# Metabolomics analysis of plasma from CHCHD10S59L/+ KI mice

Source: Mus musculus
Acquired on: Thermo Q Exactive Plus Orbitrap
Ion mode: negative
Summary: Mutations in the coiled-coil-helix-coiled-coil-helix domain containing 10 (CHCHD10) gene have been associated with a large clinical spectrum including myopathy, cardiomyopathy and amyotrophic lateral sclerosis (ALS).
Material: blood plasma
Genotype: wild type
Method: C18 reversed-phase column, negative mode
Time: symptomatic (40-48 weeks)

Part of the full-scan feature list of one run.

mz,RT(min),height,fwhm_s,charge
104.927,1.34,5.5e5,7,-
117.918,1.34,4.2e5,6,-
685.004,1.34,2.6e5,9,-
274.077,1.34,2.2e5,9,-
290.691,1.34,1.8e5,1,-
607.134,1.34,2.8e5,6,-
98.955,1.34,1.8e5,5,-
341.002,1.35,2.5e5,9,-
390.055,1.36,2.2e5,11,-
86.023,1.36,1.9e5,3,-
143.082,1.36,2.8e5,13,-
632.092,1.36,2.7e5,7,-
426.985,1.36,2.1e5,5,-
248.097,1.36,1.8e5,5,-
621.131,1.37,9.2e5,13,-
659.071,1.37,3.1e5,12,-
174.040,1.37,2.8e5,10,-
343.827,1.37,2.4e5,7,-
75.007,1.37,1.0e6,443,-
627.092,1.37,8.8e5,10,-
113.925,1.37,8.2e5,17,-
644.089,1.37,5.6e5,10,-
203.103,1.37,3.6e5,5,-
646.088,1.37,3.1e5,10,-
291.213,1.38,5.7e5,5,-
662.100,1.38,3.3e5,4,-
88.987,1.38,1.9e5,7,-
622.132,1.39,2.3e5,15,-
100.945,1.39,2.0e5,4,-
271.004,1.39,1.9e5,7,-
98.948,1.40,3.6e5,6,-
133.050,1.40,1.9e5,5,-
444.922,1.40,1.8e5,3,-
642.093,1.40,1.8e5,6,-
373.009,1.41,4.0e5,10,-
117.918,1.41,3.5e5,7,-
203.067,1.41,2.3e5,9,-
379.972,1.41,2.1e5,8,-
100.925,1.41,1.9e5,3,-
118.932,1.41,1.8e5,7,-
145.097,1.41,2.1e5,4,-
661.097,1.42,6.2e5,11,-
344.163,1.42,2.0e5,4,-
135.030,1.43,4.3e5,4,-
112.011,1.43,2.7e5,4,-
581.089,1.43,1.8e5,6,-
129.018,1.43,3.9e5,5,-
173.008,1.44,4.9e5,5,-
329.031,1.44,3.8e5,10,-
714.010,1.44,2.0e5,4,-
291.212,1.44,2.2e5,5,-
290.955,1.45,2.9e5,5,-
291.221,1.45,1.9e5,2,-
447.959,1.45,1.7e5,2,-
688.006,1.45,1.7e5,6,-
444.922,1.45,1.8e5,8,-
100.925,1.45,1.7e5,3,-
184.954,1.45,5.2e5,6,-
345.964,1.45,5.0e5,5,-
135.970,1.45,4.6e5,8,-
348.999,1.46,7.3e5,25,-
314.070,1.46,2.3e5,12,-
346.056,1.47,1.9e5,6,-
145.036,1.47,3.9e5,4,-
289.937,1.48,2.1e5,7,-
647.085,1.48,3.9e5,6,-
162.893,1.48,2.1e5,5,-
451.925,1.49,1.8e5,4,-
174.828,1.49,1.8e5,1,-
351.998,1.50,9.2e5,25,-
645.089,1.50,7.6e5,5,-
175.072,1.50,5.8e5,20,-
331.996,1.50,3.5e5,18,-
283.995,1.50,2.3e5,18,-
450.895,1.50,2.2e5,9,-
155.865,1.50,1.9e5,7,-
458.110,1.50,1.8e5,5,-
348.007,1.50,1.8e5,12,-
96.968,1.50,7.3e5,23,-
649.085,1.50,2.9e5,6,-
279.908,1.50,1.8e5,5,-
699.998,1.50,2.2e5,6,1
453.923,1.50,1.9e5,5,-
216.853,1.51,2.5e5,7,-
401.954,1.51,1.7e5,8,-
698.000,1.52,4.6e5,5,-
174.828,1.53,5.4e5,6,-
255.060,1.53,2.2e5,13,-
145.050,1.53,1.9e5,5,-
265.944,1.53,1.8e5,4,-
176.825,1.53,2.0e5,7,-
497.920,1.53,1.8e5,5,-
116.034,1.54,3.2e5,7,-
680.003,1.54,1.9e5,7,-
157.900,1.54,6.9e5,8,-
286.993,1.54,3.1e5,14,-
214.849,1.54,1.9e5,5,-
191.842,1.55,7.7e5,6,-
195.837,1.55,3.6e5,6,-
193.839,1.55,9.1e5,6,-
